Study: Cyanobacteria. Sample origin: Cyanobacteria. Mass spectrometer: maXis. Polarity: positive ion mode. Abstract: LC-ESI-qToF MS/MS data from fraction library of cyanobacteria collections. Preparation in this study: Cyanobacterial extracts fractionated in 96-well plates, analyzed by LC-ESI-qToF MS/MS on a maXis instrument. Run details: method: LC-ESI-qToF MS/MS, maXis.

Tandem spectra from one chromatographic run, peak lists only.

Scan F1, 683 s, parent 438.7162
[371.1645, 999];[429.0835, 612];[184.8907, 586];[252.8787, 586];[304.9914, 586];[342.2152, 573];[369.1576, 573];[436.3307, 533];[286.1049, 519];[318.1932, 519];[391.1756, 519];[365.2570, 493];[158.9558, 480];[242.2910, 480];[270.3091, 480]

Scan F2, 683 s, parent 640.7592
[226.9547, 999];[569.4415, 771];[236.9993, 733];[573.0991, 696];[611.9327, 658];[243.9383, 645];[336.9171, 645];[626.6385, 582];[638.6061, 582];[227.9530, 557];[430.2094, 557];[636.8105, 557];[283.2606, 544];[473.9408, 544];[637.3503, 544];[366.2997, 518];[446.7959, 518];[465.5274, 518]

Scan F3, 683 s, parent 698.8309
[226.9509, 999];[430.9099, 770];[566.8840, 483];[362.9249, 284];[498.9044, 215];[634.8765, 206];[158.9626, 170];[311.2914, 170];[569.4625, 151];[567.9047, 126];[498.7086, 121];[633.3206, 112];[227.9509, 110];[665.4188, 110];[161.1078, 108];[500.9283, 103];[555.4650, 103];[494.5759, 101]

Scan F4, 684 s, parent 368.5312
[282.3135, 999];[326.3411, 672];[327.3430, 598];[283.3174, 346];[308.3325, 199];[252.8736, 168];[302.1726, 104];[352.3561, 103];[201.0342, 78];[331.0915, 77];[135.0004, 73];[198.9491, 73];[291.2504, 73];[144.1027, 72];[228.9874, 67];[284.2164, 67];[319.2943, 67];[158.9657, 64]

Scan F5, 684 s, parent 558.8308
[226.9467, 999];[516.5067, 805];[218.9177, 734];[326.8978, 571];[292.2901, 510];[333.3291, 479];[540.5366, 469];[294.9324, 459];[216.9233, 448];[333.1620, 448];[430.8986, 448];[476.3781, 438];[355.9771, 428];[352.8922, 418];[517.5091, 418];[526.8253, 418];[392.1874, 408];[189.1765, 397]

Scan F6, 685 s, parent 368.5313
[282.3139, 999];[326.3403, 604];[308.3277, 193];[283.3186, 110];[327.3500, 76];[252.8765, 66];[189.7789, 57];[302.1518, 55];[294.2936, 50];[212.7760, 49];[281.6960, 48];[309.3409, 44];[178.0378, 43];[207.0967, 43];[324.3260, 43];[301.0840, 42];[254.8567, 41];[325.7116, 41]

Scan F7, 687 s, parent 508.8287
[507.2972, 999];[158.9596, 954];[506.5542, 908];[505.3193, 772];[371.1577, 761];[439.1506, 727];[218.9146, 715];[374.8753, 625];[226.9513, 602];[423.1847, 568];[254.2825, 511];[282.3108, 511];[219.1708, 500];[301.2462, 500];[252.8721, 488];[357.1453, 488];[506.4298, 488];[507.1638, 488]

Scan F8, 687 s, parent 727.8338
[685.4346, 999];[686.4392, 272];[687.4500, 161];[226.9540, 140];[320.8635, 122];[592.8128, 115];[430.9131, 100];[688.4440, 94];[302.2209, 83];[428.9346, 83];[216.9202, 78];[158.0863, 76];[609.0952, 73];[725.9400, 73];[345.9277, 72];[397.9652, 70];[321.8698, 68];[398.2789, 67]

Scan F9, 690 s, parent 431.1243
[226.9502, 999];[158.9641, 292];[429.3162, 104];[184.8870, 76];[428.7236, 66];[227.9536, 65];[429.4136, 65];[251.1291, 61];[160.9615, 59];[265.9662, 56];[81.8673, 55];[178.8962, 54];[311.2889, 54];[215.1046, 52];[312.2996, 51];[91.9348, 50];[294.9363, 50];[428.3010, 50]

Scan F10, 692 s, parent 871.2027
[559.2679, 999];[226.9494, 950];[619.2888, 914];[430.9103, 555];[560.2755, 414];[587.2560, 351];[634.8812, 343];[566.8897, 299];[620.2966, 244];[702.8768, 222];[869.5623, 206];[588.2580, 203];[294.9400, 192];[362.9214, 181];[105.0715, 176];[460.2217, 167];[869.6827, 165];[337.1291, 159]

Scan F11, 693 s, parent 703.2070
[430.9118, 999];[226.9491, 943];[498.8998, 457];[362.9255, 417];[158.9628, 390];[669.4678, 99];[699.0024, 92];[431.9167, 89];[634.8798, 89];[292.9613, 83];[432.9187, 81];[699.9921, 80];[634.4076, 74];[701.3860, 73];[425.3623, 72];[227.9552, 71];[401.9297, 67];[566.8885, 62]

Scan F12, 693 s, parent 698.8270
[226.9503, 999];[430.9149, 507];[158.9637, 373];[566.8895, 302];[498.9001, 244];[362.9283, 202];[150.9956, 113];[628.3991, 108];[311.2863, 104];[261.1149, 96];[226.9961, 92];[561.8572, 92];[403.3271, 90];[696.6386, 88];[279.1113, 86];[357.1464, 86];[520.5066, 86];[564.4779, 86]

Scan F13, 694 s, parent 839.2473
[226.9503, 999];[566.8893, 552];[430.9118, 540];[702.8698, 456];[362.9297, 177];[634.8846, 173];[158.9633, 172];[770.8534, 145];[703.8491, 108];[420.8892, 98];[794.2891, 86];[311.9324, 85];[498.9067, 79];[499.9081, 78];[704.8603, 72];[401.9501, 69];[621.7934, 69];[83.9327, 67]

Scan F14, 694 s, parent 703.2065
[226.9507, 999];[430.9150, 843];[362.9265, 537];[158.9622, 456];[498.9055, 246];[566.8882, 239];[669.9602, 181];[698.9891, 142];[701.3858, 139];[364.9298, 131];[663.4591, 131];[321.0150, 129];[701.4262, 121];[499.9126, 119];[294.9414, 110];[430.9993, 106];[428.2649, 100];[566.9868, 96]

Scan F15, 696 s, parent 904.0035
[226.9503, 999];[661.3015, 790];[770.8541, 584];[634.8764, 582];[575.2629, 551];[515.2474, 317];[662.3058, 293];[576.2678, 287];[566.8892, 238];[362.9278, 229];[430.9155, 229];[498.9013, 196];[607.2560, 191];[702.8636, 184];[593.2785, 166];[838.8321, 163];[294.9399, 161];[577.2647, 158]

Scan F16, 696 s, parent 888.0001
[591.2607, 999];[226.9502, 422];[609.2776, 413];[610.2755, 358];[592.2700, 329];[531.2332, 325];[653.3043, 274];[608.2667, 261];[362.9237, 255];[566.2869, 245];[559.2265, 232];[885.5749, 229];[548.2478, 222];[635.2986, 209];[567.2961, 203];[494.5691, 200];[549.2518, 200];[870.5455, 197]

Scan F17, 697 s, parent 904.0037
[661.3031, 999];[226.9508, 752];[662.3053, 539];[430.9173, 518];[575.2653, 435];[576.2663, 385];[548.2648, 295];[515.2417, 292];[702.8637, 292];[362.9260, 259];[634.8768, 259];[516.2502, 254];[566.8868, 240];[770.8571, 234];[660.2915, 232];[635.8809, 222];[498.9027, 213];[871.5405, 205]

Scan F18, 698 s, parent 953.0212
[615.2435, 999];[616.2447, 666];[617.2456, 258];[618.2512, 179];[587.2121, 170];[586.2070, 150];[525.2124, 102];[226.9463, 96];[893.5372, 92];[555.1878, 89];[430.9128, 89];[588.2142, 89];[556.1891, 80];[675.2645, 77];[628.2160, 66];[674.2614, 62];[557.1858, 62];[894.5402, 62]

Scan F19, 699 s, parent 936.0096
[534.2612, 999];[579.2566, 880];[226.9502, 704];[504.2439, 434];[580.2565, 432];[465.2258, 423];[535.2651, 355];[503.2442, 340];[566.2821, 331];[537.2202, 320];[653.2961, 304];[667.2773, 268];[931.6094, 261];[607.2496, 243];[932.5995, 243];[534.2271, 232];[362.9304, 227];[638.2765, 221]

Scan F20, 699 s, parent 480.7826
[478.5012, 999];[478.2718, 760];[174.9317, 586];[242.2817, 510];[371.1621, 478];[284.3274, 467];[381.2866, 445];[157.0425, 434];[228.9123, 434];[254.2871, 434];[243.2862, 423];[327.1967, 402];[351.9120, 402];[441.2939, 402];[311.6750, 391];[442.2276, 391];[479.2733, 326]

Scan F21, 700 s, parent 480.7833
[424.1481, 999];[432.3747, 844];[229.2405, 827];[441.2938, 810];[471.4534, 810];[242.2786, 758];[256.2916, 741];[174.9369, 706];[413.2164, 706];[438.2822, 706];[276.1535, 689];[268.2945, 637];[437.4536, 637];[442.3174, 620];[347.1505, 603];[478.5305, 603]

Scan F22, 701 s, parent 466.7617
[464.5212, 999];[365.1892, 809];[265.9652, 594];[213.2383, 544];[226.9661, 531];[354.0659, 531];[463.1657, 531];[284.8078, 493];[464.3111, 481];[463.7740, 443]

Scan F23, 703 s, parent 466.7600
[226.9525, 999];[103.0561, 554];[242.2851, 494];[397.0143, 475];[263.1282, 455];[266.9538, 435];[161.0172, 425];[464.4855, 415];[464.3354, 396];[464.5155, 376];[284.8279, 366];[463.7782, 366];[464.2853, 336];[465.2486, 336]

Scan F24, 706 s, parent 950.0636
[615.2395, 999];[616.2469, 502];[226.9499, 384];[555.1865, 227];[617.2504, 196];[671.3010, 186];[362.9175, 155];[670.3011, 138];[672.3110, 136];[498.9025, 130];[586.2073, 126];[618.2461, 126];[522.5900, 118];[675.2721, 107];[397.2276, 105];[471.3585, 105];[587.2651, 105];[671.7781, 105]

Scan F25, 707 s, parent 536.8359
[107.1116, 999];[444.4923, 885];[533.7149, 609];[494.6616, 600];[453.9730, 590];[445.4896, 533];[133.1375, 523];[131.1146, 504];[228.0089, 504];[129.1035, 495];[198.0334, 476];[251.2411, 457];[269.0782, 457];[534.7002, 457];[283.2542, 447];[107.9928, 438];[374.9341, 438];[457.5330, 438]

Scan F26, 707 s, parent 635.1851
[227.0068, 999];[159.0017, 723];[363.0160, 692];[431.0243, 526];[499.0322, 222];[432.0277, 211];[633.5822, 178];[567.0389, 162];[295.0111, 150];[632.6096, 136];[483.6609, 122];[364.0290, 105];[433.0216, 95];[482.6564, 89];[434.3673, 80];[158.9718, 76];[229.0097, 76];[365.0187, 76]

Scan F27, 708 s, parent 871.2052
[227.0073, 999];[431.0201, 271];[567.0335, 224];[703.0527, 166];[363.0241, 158];[499.0343, 153];[159.0031, 138];[295.0088, 128];[591.4082, 101];[744.7032, 99];[619.4499, 91];[869.0201, 87];[772.0591, 79];[442.9112, 77];[754.8054, 77];[307.2394, 76];[363.0804, 76];[167.0455, 74]

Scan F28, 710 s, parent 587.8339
[226.9512, 999];[323.3183, 357];[352.9027, 351];[521.1562, 345];[551.2211, 339];[315.1242, 315];[553.8543, 309];[567.0291, 303];[365.2997, 297];[584.8965, 279];[335.1599, 273];[362.9192, 267];[585.3756, 267];[372.8799, 260];[578.8547, 260];[585.8555, 260];[311.9322, 254];[322.8713, 254]

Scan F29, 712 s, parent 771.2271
[227.0108, 999];[431.0239, 377];[159.0039, 350];[499.0319, 225];[363.0185, 198];[567.0319, 156];[295.0192, 135];[703.0477, 135];[635.0541, 120];[568.0161, 100];[767.7115, 99];[228.0126, 88];[522.7271, 80];[160.0094, 72];[727.6609, 72];[391.3887, 71];[333.0682, 69];[272.2650, 68]

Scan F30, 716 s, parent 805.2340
[227.0676, 999];[363.1122, 427];[431.1366, 316];[146.1919, 192];[771.2480, 185];[295.0889, 181];[803.0392, 133];[499.1602, 129];[635.2068, 127];[454.9226, 117];[337.1247, 115];[296.0915, 102];[159.0432, 94];[567.1839, 92];[431.4819, 87];[759.0045, 87];[524.3880, 83];[130.0660, 81]
